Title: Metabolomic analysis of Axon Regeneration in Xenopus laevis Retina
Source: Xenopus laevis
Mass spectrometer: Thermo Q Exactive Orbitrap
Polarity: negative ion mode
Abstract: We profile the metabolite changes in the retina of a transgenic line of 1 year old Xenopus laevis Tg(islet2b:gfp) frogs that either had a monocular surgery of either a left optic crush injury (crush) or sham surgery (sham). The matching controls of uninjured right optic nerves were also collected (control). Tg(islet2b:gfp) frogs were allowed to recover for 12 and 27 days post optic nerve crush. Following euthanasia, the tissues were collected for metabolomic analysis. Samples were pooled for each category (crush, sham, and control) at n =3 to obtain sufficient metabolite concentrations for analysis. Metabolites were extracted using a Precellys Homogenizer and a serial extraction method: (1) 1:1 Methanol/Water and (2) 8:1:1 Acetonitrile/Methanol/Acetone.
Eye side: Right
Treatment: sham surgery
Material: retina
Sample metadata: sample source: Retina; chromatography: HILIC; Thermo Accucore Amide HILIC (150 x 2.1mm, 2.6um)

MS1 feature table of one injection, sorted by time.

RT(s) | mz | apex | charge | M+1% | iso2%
495 | 210.0614 | 5.9e3 | - | - | -
495 | 96.9589 | 5.9e3 | - | - | -
497 | 164.8354 | 4.6e4 | - | - | -
497 | 172.0873 | 3.6e4 | - | - | -
497 | 132.8669 | 2.3e4 | - | - | -
497 | 190.9279 | 2.0e4 | - | - | -
497 | 170.8701 | 1.8e4 | - | - | -
497 | 172.8672 | 1.2e4 | - | - | -
497 | 158.8459 | 1.1e4 | - | - | -
497 | 316.9482 | 7.3e3 | - | - | -
497 | 238.9316 | 7.2e3 | - | - | -
497 | 174.9555 | 6.0e3 | - | - | -
502 | 80.9736 | 2.2e4 | - | - | -
503 | 82.9707 | 8.6e3 | - | - | -
505 | 91.0025 | 4.3e4 | - | - | -
508 | 80.9736 | 4.9e4 | - | - | -
508 | 102.9557 | 2.0e4 | - | - | -
508 | 105.0182 | 1.7e4 | - | - | -
514 | 164.8353 | 5.2e4 | - | - | -
514 | 190.9279 | 1.9e4 | - | - | -
514 | 134.8638 | 1.2e4 | - | - | -
514 | 180.8990 | 8.9e3 | - | - | -
514 | 134.8650 | 7.4e3 | - | - | -
514 | 146.9377 | 5.9e3 | - | - | -
516 | 248.9606 | 2.1e4 | - | - | -
516 | 316.9482 | 9.6e3 | - | - | -
516 | 127.0003 | 6.9e3 | - | - | -
516 | 189.9311 | 6.9e3 | - | - | -
517 | 80.9736 | 9.0e4 | - | - | -
517 | 172.0873 | 4.4e4 | 1 | 10 | -
517 | 180.9725 | 3.7e4 | - | - | -
517 | 82.9707 | 3.6e4 | - | - | -
517 | 102.9557 | 3.1e4 | - | - | -
517 | 105.0182 | 3.1e4 | - | - | -
517 | 132.8669 | 2.2e4 | - | - | -
517 | 92.0058 | 2.2e4 | - | - | -
517 | 170.8702 | 2.2e4 | - | - | -
517 | 208.0644 | 2.0e4 | 1 | 11 | 37
517 | 190.9280 | 2.0e4 | - | - | -
517 | 82.9529 | 1.5e4 | - | - | -
517 | 158.8459 | 1.2e4 | - | - | -
517 | 172.8672 | 1.2e4 | - | - | -
517 | 170.9436 | 1.1e4 | - | - | -
517 | 92.9268 | 1.1e4 | - | - | -
517 | 134.8651 | 9.7e3 | - | - | -
517 | 104.9527 | 9.2e3 | - | - | -
517 | 180.8991 | 8.4e3 | - | - | -
517 | 238.9316 | 8.1e3 | - | - | -
517 | 128.9586 | 8.0e3 | - | - | -
517 | 93.0067 | 7.7e3 | - | - | -
517 | 166.8325 | 7.1e3 | - | - | -
517 | 258.9161 | 6.4e3 | - | - | -
517 | 204.9437 | 6.2e3 | - | - | -
517 | 218.0933 | 6.2e3 | - | - | -
517 | 174.9555 | 6.1e3 | - | - | -
517 | 136.8621 | 5.9e3 | - | - | -
520 | 80.9736 | 2.3e4 | - | - | -
520 | 82.9707 | 9.4e3 | - | - | -
521 | 208.9343 | 7.6e3 | - | - | -
523 | 160.8412 | 4.0e4 | - | - | -
530 | 82.9706 | 1.5e4 | - | - | -
530 | 190.9279 | 7.7e3 | - | - | -
531 | 80.9736 | 4.0e4 | - | - | -
532 | 160.8412 | 9.9e4 | - | - | -
532 | 180.9724 | 2.5e4 | - | - | -
532 | 105.0182 | 1.9e4 | - | - | -
532 | 102.9557 | 1.3e4 | - | - | -
532 | 248.9606 | 1.1e4 | - | - | -
532 | 82.9529 | 7.1e3 | - | - | -
534 | 164.8354 | 6.1e4 | - | - | -
534 | 158.9778 | 2.1e4 | - | - | -
534 | 132.8669 | 1.9e4 | - | - | -
534 | 170.8701 | 1.8e4 | - | - | -
534 | 180.8990 | 8.4e3 | - | - | -
534 | 174.9555 | 6.6e3 | - | - | -
534 | 172.9935 | 5.9e3 | - | - | -
541 | 112.9845 | 7.1e4 | - | - | -
541 | 160.8413 | 5.3e4 | - | - | -
541 | 180.9724 | 1.1e4 | - | - | -
541 | 132.8668 | 6.2e3 | - | - | -
544 | 164.8354 | 5.6e4 | - | - | -
544 | 172.0873 | 3.9e4 | 1 | 14 | -
544 | 158.9778 | 3.0e4 | - | - | -
544 | 208.0644 | 1.9e4 | - | - | -
544 | 248.9606 | 1.4e4 | - | - | -
544 | 226.9659 | 1.1e4 | - | - | -
544 | 172.8672 | 9.5e3 | - | - | -
544 | 128.9586 | 8.7e3 | - | - | -
544 | 174.9555 | 8.6e3 | - | - | -
544 | 172.9935 | 8.2e3 | - | - | -
544 | 127.0003 | 7.7e3 | - | - | -
544 | 189.9310 | 6.4e3 | - | - | -
544 | 102.9557 | 6.1e3 | - | - | -
544 | 170.9435 | 6.1e3 | - | - | -
547 | 105.0182 | 1.5e4 | - | - | -
552 | 91.0025 | 8.6e4 | - | - | -
552 | 172.0873 | 4.4e4 | - | - | -
552 | 190.9280 | 1.7e4 | - | - | -
552 | 132.8668 | 1.7e4 | - | - | -
552 | 248.9605 | 1.2e4 | - | - | -
552 | 180.8990 | 8.2e3 | - | - | -
552 | 105.0182 | 6.9e3 | - | - | -
556 | 208.9343 | 7.5e3 | - | - | -
557 | 164.8354 | 5.6e4 | - | - | -
557 | 158.9777 | 2.6e4 | - | - | -
557 | 132.8669 | 1.6e4 | - | - | -
557 | 172.9935 | 1.0e4 | - | - | -
557 | 226.9658 | 8.7e3 | - | - | -
557 | 148.9489 | 6.0e3 | - | - | -
558 | 102.9556 | 7.8e3 | - | - | -
558 | 82.9706 | 7.2e3 | - | - | -
559 | 80.9736 | 4.6e4 | - | - | -
559 | 105.0182 | 2.5e4 | - | - | -
559 | 92.0058 | 1.0e4 | - | - | -
559 | 82.9529 | 7.6e3 | - | - | -
562 | 158.9777 | 2.6e4 | - | - | -
562 | 132.8668 | 1.7e4 | - | - | -
562 | 134.8639 | 1.2e4 | - | - | -
562 | 208.9342 | 9.1e3 | - | - | -
565 | 80.9736 | 8.2e4 | - | - | -
565 | 172.0873 | 5.5e4 | 1 | 10 | -
565 | 208.0643 | 2.6e4 | 1 | 8 | -
565 | 170.8702 | 2.4e4 | - | - | -
565 | 92.0058 | 2.1e4 | - | - | -
565 | 172.8672 | 1.3e4 | - | - | -
565 | 104.9526 | 1.1e4 | - | - | -
565 | 180.8990 | 1.1e4 | - | - | -
565 | 204.9437 | 9.4e3 | - | - | -
565 | 170.9435 | 9.2e3 | - | - | -
565 | 92.9268 | 8.4e3 | - | - | -
565 | 134.8651 | 7.8e3 | - | - | -
565 | 172.9935 | 7.6e3 | 1 | 20 | -
565 | 258.9161 | 7.5e3 | - | - | -
565 | 218.0933 | 6.8e3 | - | - | -
567 | 119.0339 | 5.9e3 | - | - | -
569 | 132.8669 | 1.9e4 | - | - | -
569 | 174.9554 | 9.8e3 | - | - | -
569 | 210.0614 | 7.8e3 | - | - | -
569 | 104.9527 | 7.1e3 | - | - | -
572 | 160.8413 | 6.3e4 | - | - | -
576 | 80.9736 | 4.6e4 | - | - | -
576 | 105.0182 | 2.6e4 | - | - | -
576 | 102.9557 | 1.4e4 | - | - | -
578 | 172.0873 | 2.2e4 | - | - | -
578 | 190.9279 | 1.4e4 | - | - | -
578 | 158.9778 | 1.3e4 | - | - | -
578 | 208.0643 | 1.1e4 | - | - | -
579 | 162.8383 | 1.0e5 | - | - | -
579 | 91.0024 | 9.0e4 | 1 | 12 | 5
579 | 164.8354 | 3.1e4 | - | - | -
582 | 170.8702 | 1.2e4 | - | - | -
585 | 162.8383 | 7.8e4 | 1 | 3 | -
585 | 160.8413 | 7.7e4 | - | - | -
585 | 174.9554 | 1.6e4 | - | - | -
587 | 80.9736 | 6.5e4 | - | - | -
587 | 92.0058 | 1.3e4 | - | - | -
587 | 82.9529 | 1.1e4 | - | - | -
587 | 119.0339 | 7.2e3 | - | - | -
587 | 188.9712 | 5.9e3 | - | - | -
590 | 208.0643 | 1.6e4 | 1 | 12 | -
590 | 204.9437 | 6.3e3 | - | - | -
592 | 160.8412 | 8.1e4 | - | - | -
592 | 174.9554 | 2.6e4 | 1 | 3 | -
592 | 164.8354 | 2.2e4 | - | - | -
592 | 190.9280 | 1.3e4 | - | - | -
592 | 164.9266 | 6.4e3 | - | - | -
592 | 134.8638 | 6.3e3 | - | - | -
593 | 242.9435 | 7.9e3 | - | - | -
597 | 91.0024 | 9.6e4 | - | - | -
599 | 105.0182 | 3.3e4 | - | - | -
599 | 174.9554 | 3.3e4 | - | - | -
599 | 180.9724 | 2.3e4 | - | - | -
599 | 82.9706 | 1.6e4 | - | - | -
599 | 188.9712 | 1.3e4 | - | - | -
599 | 134.8638 | 7.0e3 | - | - | -
599 | 82.9528 | 6.7e3 | - | - | -
602 | 190.9280 | 3.9e4 | - | - | -
602 | 132.8669 | 2.3e4 | - | - | -
602 | 158.8459 | 1.1e4 | - | - | -
602 | 119.0339 | 1.1e4 | - | - | -
602 | 127.0003 | 9.9e3 | - | - | -
602 | 258.9161 | 9.8e3 | - | - | -
602 | 421.2271 | 8.7e3 | - | - | -
604 | 164.8354 | 5.5e4 | - | - | -
604 | 174.9555 | 4.9e4 | - | - | -
604 | 208.0644 | 1.9e4 | 1 | 11 | 32
604 | 204.9438 | 1.7e4 | - | - | -
604 | 248.9606 | 1.1e4 | - | - | -
604 | 158.9778 | 1.0e4 | 1 | 14 | 17
604 | 242.9435 | 9.9e3 | - | - | -
605 | 91.0024 | 7.1e4 | - | - | -
605 | 170.8702 | 3.0e4 | - | - | -
605 | 172.8672 | 1.8e4 | - | - | -
605 | 164.9265 | 8.4e3 | - | - | -
605 | 189.9310 | 8.4e3 | - | - | -
605 | 170.9436 | 6.3e3 | - | - | -
608 | 80.9736 | 6.1e4 | - | - | -
608 | 105.0182 | 5.2e4 | - | - | -
608 | 134.8639 | 1.2e4 | - | - | -
608 | 180.8989 | 1.1e4 | - | - | -
